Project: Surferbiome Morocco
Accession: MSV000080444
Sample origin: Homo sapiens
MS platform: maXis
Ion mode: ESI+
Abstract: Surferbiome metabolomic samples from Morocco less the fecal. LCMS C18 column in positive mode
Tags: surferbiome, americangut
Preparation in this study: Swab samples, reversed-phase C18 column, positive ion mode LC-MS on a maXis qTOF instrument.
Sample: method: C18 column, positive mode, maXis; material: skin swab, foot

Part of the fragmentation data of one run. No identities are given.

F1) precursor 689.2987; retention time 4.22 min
Big peaks (>40%) at m/z 689.302.
Mid-size peaks (10-40%) at m/z 103.074 145.101 149.064 149.096 171.110 205.122 218.119 245.151 262.130 278.193 279.195 295.232 307.195 377.189 378.166 414.203 429.167 669.271 671.318 675.381 682.135.

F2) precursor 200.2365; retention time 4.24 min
Big peaks (>40%) at m/z 200.238.
Mid-size peaks (10-40%) at m/z 79.098 183.165.
Small peaks (<10%) at m/z 92.059 95.095 98.100 109.062 114.089 115.070 121.101 128.951 130.082 131.000 143.101 144.018 146.108 147.139 159.948 167.111 183.098 183.138.

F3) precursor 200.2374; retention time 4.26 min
Big peaks (>40%) at m/z 200.237.
Mid-size peaks (10-40%) at m/z 81.072 88.969 93.079 98.104 111.043 119.086 124.855 137.118 146.123 147.119 171.131 179.003 181.118 181.151 182.128 183.104 183.129 183.168.
Small peaks (<10%) at m/z 144.114 167.101 186.134.

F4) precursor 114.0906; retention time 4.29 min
Big peaks (>40%) at m/z 114.091.
Mid-size peaks (10-40%) at m/z 113.098 113.962 114.030.
Small peaks (<10%) at m/z 113.070.

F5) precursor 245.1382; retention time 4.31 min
Big peaks (>40%) at m/z 245.138.
Mid-size peaks (10-40%) at m/z 83.084 97.099 98.104 101.066 113.094 120.091 125.056 125.099 134.961 138.130 162.110 167.100 181.076 185.988 189.094 191.147 203.103 209.150 210.135 227.170 241.068.

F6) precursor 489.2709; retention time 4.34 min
Big peaks (>40%) at m/z 135.084 209.113 227.127 245.139 251.116 283.174 295.149 355.172 451.272 455.256 471.260 472.261 472.303 489.266.
Mid-size peaks (10-40%) at m/z 99.042 241.184 318.122 334.179 346.213 455.229 468.758 487.173.

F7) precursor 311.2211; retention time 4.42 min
Big peaks (>40%) at m/z 191.105 277.188 277.216 293.210 311.217.
Mid-size peaks (10-40%) at m/z 99.080 125.095 140.109 151.118 153.097 154.121 171.100 190.167 191.133 193.153 195.135 209.121 238.999 250.096 251.072 275.195 288.147.

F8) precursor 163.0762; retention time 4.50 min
Big peaks (>40%) at m/z 105.034 163.074.
Mid-size peaks (10-40%) at m/z 83.037 101.112 123.089 125.098 128.052 135.077 144.991 145.099 153.057.
Small peaks (<10%) at m/z 85.102.

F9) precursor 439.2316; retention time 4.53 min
Big peaks (>40%) at m/z 337.162 439.233.
Mid-size peaks (10-40%) at m/z 95.086 107.089 125.060 143.096 159.079 168.135 205.102 209.155 249.165 260.123 279.347 283.144 309.226 342.145 348.154 403.959 407.258 424.270 437.207 437.349.

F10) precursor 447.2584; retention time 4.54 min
Big peaks (>40%) at m/z 133.064 227.128 241.144 245.140 259.156 415.223 429.253.
Mid-size peaks (10-40%) at m/z 96.093 109.101 149.093 155.110 159.077 171.100 229.067 246.144 411.247 411.261 412.235 427.227 428.241 430.253 445.259.

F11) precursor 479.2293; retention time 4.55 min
Big peaks (>40%) at m/z 479.223.
Mid-size peaks (10-40%) at m/z 86.095 99.044 119.088 121.058 132.825 133.090 138.130 188.098 197.077 209.139 216.147 217.190 225.145 243.090 295.137 323.166 409.255 443.251 460.311 464.329 477.291.

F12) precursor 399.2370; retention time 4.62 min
Big peaks (>40%) at m/z 83.050 109.101 125.099 127.111 135.049 135.123 155.107 173.078 174.088 177.091 195.137 227.136 243.132 243.191 262.102 268.194 336.294 347.242 363.244 382.222 397.223 399.239.
